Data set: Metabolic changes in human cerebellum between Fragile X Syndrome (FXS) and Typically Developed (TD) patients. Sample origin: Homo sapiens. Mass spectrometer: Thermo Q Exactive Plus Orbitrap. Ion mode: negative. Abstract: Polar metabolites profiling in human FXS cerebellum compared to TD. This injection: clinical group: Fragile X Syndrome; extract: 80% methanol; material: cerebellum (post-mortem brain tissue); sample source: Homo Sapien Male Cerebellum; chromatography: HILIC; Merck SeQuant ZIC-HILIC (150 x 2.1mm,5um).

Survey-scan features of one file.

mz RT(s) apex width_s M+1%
94.979 8 3.0e5 9 -
106.040 13 1.1e6 6 -
132.056 13 2.3e5 23 6
145.051 13 2.0e5 6 -
80.964 14 2.9e5 7 -
94.979 16 2.8e5 12 -
129.091 17 3.7e5 7 -
83.024 17 2.8e5 7 -
163.112 21 3.5e5 16 -
129.091 21 3.4e5 4 -
121.028 24 1.9e5 26 -
107.035 26 3.1e5 13 5
94.979 30 2.7e5 9 -
117.927 33 2.8e5 35 -
129.091 35 4.1e5 18 -
143.107 36 2.5e5 9 -
106.040 40 1.3e6 12 6
83.024 40 4.0e5 12 -
109.040 40 3.0e5 10 -
94.979 40 2.9e5 6 -
145.051 40 2.0e5 9 -
89.023 43 2.5e5 37 -
80.964 43 2.5e5 7 -
117.927 46 2.6e5 6 -
129.091 48 3.5e5 9 -
93.033 52 1.1e6 31 -
117.928 52 2.7e5 13 -
94.979 52 2.7e5 10 -
80.964 52 2.5e5 10 -
106.040 55 7.8e5 6 -
109.040 57 2.0e5 15 -
129.091 58 3.6e5 10 -
129.091 65 3.8e5 10 -
94.979 65 2.7e5 7 -
106.040 70 2.6e6 6 6
83.024 70 6.4e5 4 -
109.040 70 5.4e5 6 -
145.051 70 5.0e5 6 -
132.056 70 4.8e5 6 -
91.029 70 2.8e5 6 -
